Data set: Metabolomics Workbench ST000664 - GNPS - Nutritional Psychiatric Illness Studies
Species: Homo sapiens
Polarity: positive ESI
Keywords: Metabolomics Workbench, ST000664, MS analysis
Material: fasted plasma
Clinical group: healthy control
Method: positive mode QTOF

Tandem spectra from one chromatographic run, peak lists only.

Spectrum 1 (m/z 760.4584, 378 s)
x=86.0982 y=3
x=125.0004 y=8
x=184.0736 y=100
x=185.0760 y=53
x=186.0780 y=31
x=758.1358 y=13

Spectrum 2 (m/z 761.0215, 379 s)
x=125.0001 y=5
x=184.0734 y=100
x=185.0763 y=36
x=186.0777 y=17
x=758.1388 y=4

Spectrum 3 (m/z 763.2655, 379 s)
x=184.0717 y=100
x=185.0759 y=53
x=186.0758 y=69
x=187.0797 y=20
x=188.0787 y=5
x=502.3308 y=6
x=623.4941 y=4
x=761.1124 y=4
x=761.2311 y=4
x=761.5855 y=4

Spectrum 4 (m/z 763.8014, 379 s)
x=184.0739 y=50
x=185.0767 y=34
x=186.0784 y=42
x=187.0811 y=14
x=188.0849 y=9
x=313.2748 y=4
x=579.5285 y=21
x=579.5580 y=5
x=623.4962 y=100
x=761.1295 y=5

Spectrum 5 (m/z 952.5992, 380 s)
x=184.0735 y=10
x=758.5647 y=100
x=952.5906 y=21

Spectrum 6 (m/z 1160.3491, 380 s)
x=184.0754 y=10
x=597.4860 y=5
x=758.5635 y=67
x=759.5590 y=9
x=780.5477 y=100
x=781.5479 y=25
x=782.5609 y=27
x=804.5471 y=56
x=805.5458 y=4
x=1160.3344 y=24

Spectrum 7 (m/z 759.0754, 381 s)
x=86.0981 y=5
x=125.0002 y=11
x=184.0733 y=100
x=184.9632 y=6
x=185.0754 y=13
x=496.3382 y=4
x=756.1357 y=6
x=757.1345 y=4

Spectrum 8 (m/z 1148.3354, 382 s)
x=184.0726 y=9
x=597.4821 y=5
x=721.4710 y=7
x=758.5649 y=70
x=759.5698 y=10
x=780.5431 y=100
x=781.5391 y=12
x=808.5690 y=9
x=1148.3295 y=21

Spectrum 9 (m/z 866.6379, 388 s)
x=184.0738 y=11
x=808.5809 y=100
x=866.6321 y=17

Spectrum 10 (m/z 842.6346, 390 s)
x=184.0736 y=13
x=784.5800 y=100
x=842.6342 y=14

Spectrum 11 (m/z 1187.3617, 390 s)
x=184.0729 y=7
x=623.4986 y=3
x=747.4926 y=7
x=772.5776 y=18
x=784.5818 y=100
x=785.5844 y=14
x=806.5623 y=88
x=807.5674 y=9
x=808.5825 y=5
x=1187.3582 y=19

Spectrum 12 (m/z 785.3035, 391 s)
x=86.0991 y=4
x=125.0014 y=9
x=184.0746 y=100
x=184.9646 y=6
x=185.0769 y=28
x=783.0676 y=15

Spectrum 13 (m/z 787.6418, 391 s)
x=125.0010 y=4
x=184.0746 y=100
x=185.0775 y=49
x=186.0789 y=35
x=187.0815 y=5
x=772.5795 y=9
x=773.5817 y=8
x=784.5808 y=8
x=785.0609 y=9
x=785.5805 y=12

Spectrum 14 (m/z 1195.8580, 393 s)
x=184.0756 y=3
x=766.5681 y=6
x=784.5840 y=17
x=785.5827 y=16
x=786.5830 y=14
x=787.5950 y=5
x=788.5823 y=2
x=808.5801 y=7
x=809.5892 y=3
x=1195.8422 y=100

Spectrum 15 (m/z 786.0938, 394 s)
x=125.0000 y=4
x=184.0736 y=100
x=185.0765 y=24
x=186.0776 y=5
x=783.0667 y=3

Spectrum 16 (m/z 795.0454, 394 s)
x=184.0737 y=100
x=185.0771 y=20
x=579.5319 y=22
x=611.4965 y=9
x=736.5695 y=16
x=784.5854 y=58
x=785.5834 y=40
x=786.5932 y=43
x=787.5950 y=29
x=795.0482 y=83

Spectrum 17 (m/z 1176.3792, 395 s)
x=184.0739 y=16
x=734.5701 y=13
x=766.5742 y=34
x=767.5800 y=28
x=768.5809 y=7
x=772.5833 y=9
x=784.5849 y=100
x=785.5939 y=24
x=796.5826 y=8
x=808.5867 y=19

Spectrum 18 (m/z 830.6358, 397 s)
x=184.0742 y=14
x=647.4988 y=4
x=771.4891 y=5
x=772.5820 y=100

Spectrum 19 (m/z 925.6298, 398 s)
x=184.0733 y=18
x=731.6017 y=100
x=925.6302 y=20

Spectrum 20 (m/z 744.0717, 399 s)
x=125.0004 y=3
x=184.0738 y=100
x=185.0764 y=16
x=186.0784 y=3
x=602.5191 y=19
x=603.5234 y=13
x=734.5654 y=6
x=735.5704 y=5

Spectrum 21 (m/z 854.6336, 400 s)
x=184.0734 y=11
x=796.5808 y=100
x=854.6332 y=30

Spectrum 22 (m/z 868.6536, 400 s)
x=184.0737 y=11
x=810.5953 y=100
x=868.6491 y=18

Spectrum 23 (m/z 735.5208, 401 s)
x=125.0002 y=4
x=184.0740 y=100
x=185.0769 y=28
x=733.2081 y=7

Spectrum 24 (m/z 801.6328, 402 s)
x=184.0728 y=96
x=185.0781 y=27
x=186.0798 y=17
x=219.1753 y=5
x=742.4782 y=7
x=743.5760 y=100
x=760.5882 y=8
x=773.6256 y=4
x=783.5646 y=6
x=798.9713 y=4

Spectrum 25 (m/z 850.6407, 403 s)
x=184.0723 y=18
x=760.5998 y=5
x=763.5801 y=6
x=763.6046 y=4
x=792.5847 y=100

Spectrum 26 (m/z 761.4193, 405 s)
x=86.0985 y=5
x=125.0006 y=11
x=184.0734 y=100
x=184.8510 y=7
x=184.9631 y=7
x=185.0757 y=36
x=496.3373 y=4
x=497.3409 y=5
x=578.5160 y=3
x=759.1448 y=19

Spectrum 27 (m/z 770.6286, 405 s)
x=184.0739 y=100
x=185.0763 y=14
x=186.0779 y=5
x=629.5371 y=6
x=760.5822 y=25
x=761.5856 y=53
x=762.5878 y=48
x=763.5878 y=20

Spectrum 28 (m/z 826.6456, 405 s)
x=184.0729 y=17
x=768.5861 y=100
x=794.6002 y=5

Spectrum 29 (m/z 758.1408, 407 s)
x=184.0741 y=100
x=185.0763 y=6

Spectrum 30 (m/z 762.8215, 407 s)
x=125.0008 y=7
x=184.0740 y=100
x=185.0766 y=54
x=186.0783 y=30
x=760.1459 y=13

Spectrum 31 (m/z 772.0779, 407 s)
x=184.0734 y=100
x=185.0769 y=11
x=599.4978 y=7
x=600.4981 y=6
x=723.4883 y=10
x=724.4916 y=10
x=760.5778 y=76
x=761.5801 y=65
x=762.5836 y=6
x=772.0740 y=13

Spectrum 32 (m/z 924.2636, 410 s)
x=281.0510 y=5
x=341.0169 y=8
x=355.0708 y=23
x=371.1012 y=22
x=429.0879 y=19
x=445.1181 y=14
x=503.1054 y=4
x=834.5860 y=6
x=889.2264 y=10
x=924.2585 y=100

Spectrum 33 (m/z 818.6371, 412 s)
x=184.0740 y=33
x=760.5765 y=49
x=810.5967 y=100

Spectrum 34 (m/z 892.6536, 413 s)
x=184.0728 y=12
x=834.5941 y=100
x=892.6446 y=22

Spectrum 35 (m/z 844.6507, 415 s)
x=184.0732 y=13
x=786.5956 y=100
x=844.6454 y=16

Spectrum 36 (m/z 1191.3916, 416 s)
x=184.0731 y=10
x=786.5972 y=100
x=787.5991 y=20
x=808.5764 y=11
x=809.5809 y=10
x=810.5970 y=54
x=811.6002 y=7
x=1191.3827 y=6

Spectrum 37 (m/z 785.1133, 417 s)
x=184.0732 y=100
x=185.0760 y=9
x=761.5829 y=4
x=782.5649 y=4

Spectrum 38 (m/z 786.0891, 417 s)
x=86.0979 y=4
x=125.0005 y=11
x=184.0732 y=100
x=184.8504 y=6
x=184.9628 y=8
x=185.0683 y=6
x=185.1689 y=5
x=502.3263 y=4
x=524.3695 y=10
x=784.0785 y=22

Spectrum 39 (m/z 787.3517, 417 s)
x=86.0981 y=4
x=125.0006 y=10
x=184.0732 y=100
x=184.8506 y=4
x=184.9631 y=6
x=185.0755 y=29
x=524.3691 y=4
x=525.3712 y=5
x=785.0767 y=16

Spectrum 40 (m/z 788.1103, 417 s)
x=86.0979 y=3
x=125.0006 y=7
x=184.0736 y=100
x=185.0763 y=31
x=186.0774 y=5
x=785.0706 y=5

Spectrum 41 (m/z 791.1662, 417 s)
x=124.9975 y=8
x=184.0736 y=100
x=185.0756 y=64
x=186.0766 y=70
x=187.0833 y=16
x=605.5526 y=26
x=606.5508 y=46
x=774.5894 y=7
x=786.6163 y=7
x=788.6383 y=7

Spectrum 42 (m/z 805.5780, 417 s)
x=184.0722 y=7
x=502.3269 y=10
x=506.3580 y=11
x=507.3444 y=2
x=603.5388 y=7
x=663.4412 y=5
x=746.5214 y=2
x=786.5983 y=7
x=802.9937 y=2
x=805.5709 y=100

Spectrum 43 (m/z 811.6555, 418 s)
x=86.0977 y=3
x=125.0002 y=7
x=184.0732 y=100
x=185.0759 y=37
x=525.3677 y=3
x=809.0006 y=16

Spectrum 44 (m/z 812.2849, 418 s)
x=124.9997 y=3
x=184.0730 y=100
x=185.0757 y=23
x=186.0769 y=8
x=809.9993 y=7

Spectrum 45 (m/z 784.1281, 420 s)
x=184.0742 y=100
x=185.0777 y=6

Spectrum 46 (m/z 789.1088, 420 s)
x=125.0009 y=4
x=184.0746 y=100
x=185.0771 y=31
x=186.0785 y=15
x=774.5922 y=4
x=786.0766 y=3
x=786.5990 y=6

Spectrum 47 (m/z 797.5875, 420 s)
x=184.0743 y=100
x=185.0767 y=12
x=625.5107 y=5
x=628.5362 y=3
x=749.5059 y=7
x=786.5950 y=49
x=787.5972 y=6
x=795.0687 y=3

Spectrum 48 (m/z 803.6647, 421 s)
x=184.0742 y=29
x=388.2927 y=1
x=604.5428 y=1
x=744.5974 y=1
x=745.5887 y=23
x=774.6047 y=1
x=785.6398 y=1
x=786.5961 y=3
x=787.6073 y=1
x=803.6566 y=100

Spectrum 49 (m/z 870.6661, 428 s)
x=184.0738 y=10
x=812.6099 y=100
x=870.6630 y=13

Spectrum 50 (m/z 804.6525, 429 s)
x=184.0735 y=16
x=746.6037 y=100
x=804.6561 y=18

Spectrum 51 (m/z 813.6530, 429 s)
x=125.0005 y=8
x=184.0738 y=100
x=184.9629 y=3
x=185.0764 y=39
x=525.3701 y=4
x=811.0106 y=19

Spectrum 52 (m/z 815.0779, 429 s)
x=125.0002 y=4
x=184.0736 y=100
x=185.0765 y=27
x=186.0773 y=12
x=812.0004 y=4

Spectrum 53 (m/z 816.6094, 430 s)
x=184.0739 y=9
x=185.0770 y=3
x=186.0779 y=3
x=187.0797 y=1
x=633.5199 y=2
x=757.5071 y=12
x=758.5670 y=15
x=814.0170 y=1
x=816.6151 y=100

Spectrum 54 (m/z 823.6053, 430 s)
x=184.0741 y=88
x=185.0772 y=11
x=651.5303 y=9
x=765.6098 y=6
x=775.5213 y=15
x=812.6116 y=100
x=813.6189 y=6
x=820.9779 y=3

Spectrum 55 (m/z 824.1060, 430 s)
x=184.0736 y=100
x=185.0767 y=6
x=651.5300 y=8
x=652.5289 y=6
x=775.5236 y=13
x=776.5151 y=4
x=776.5433 y=3
x=812.6087 y=68
x=813.6135 y=77
x=824.1061 y=17

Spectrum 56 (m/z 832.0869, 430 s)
x=184.0730 y=13
x=506.3693 y=8
x=528.3453 y=11
x=649.4977 y=7
x=649.5202 y=12
x=773.5127 y=22
x=773.6261 y=16
x=774.5990 y=34
x=812.6217 y=11
x=832.0863 y=100

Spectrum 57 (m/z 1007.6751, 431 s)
x=184.0729 y=9
x=812.6108 y=18
x=813.6166 y=100

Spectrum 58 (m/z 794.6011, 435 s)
x=184.0744 y=22
x=653.5497 y=27
x=735.5347 y=1
x=792.0483 y=1
x=794.5985 y=100

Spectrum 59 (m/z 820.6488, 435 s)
x=184.0740 y=17
x=762.5962 y=100

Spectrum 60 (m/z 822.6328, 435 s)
x=184.0738 y=18
x=185.0760 y=2
x=763.5995 y=5
x=764.6034 y=39
x=822.6307 y=100
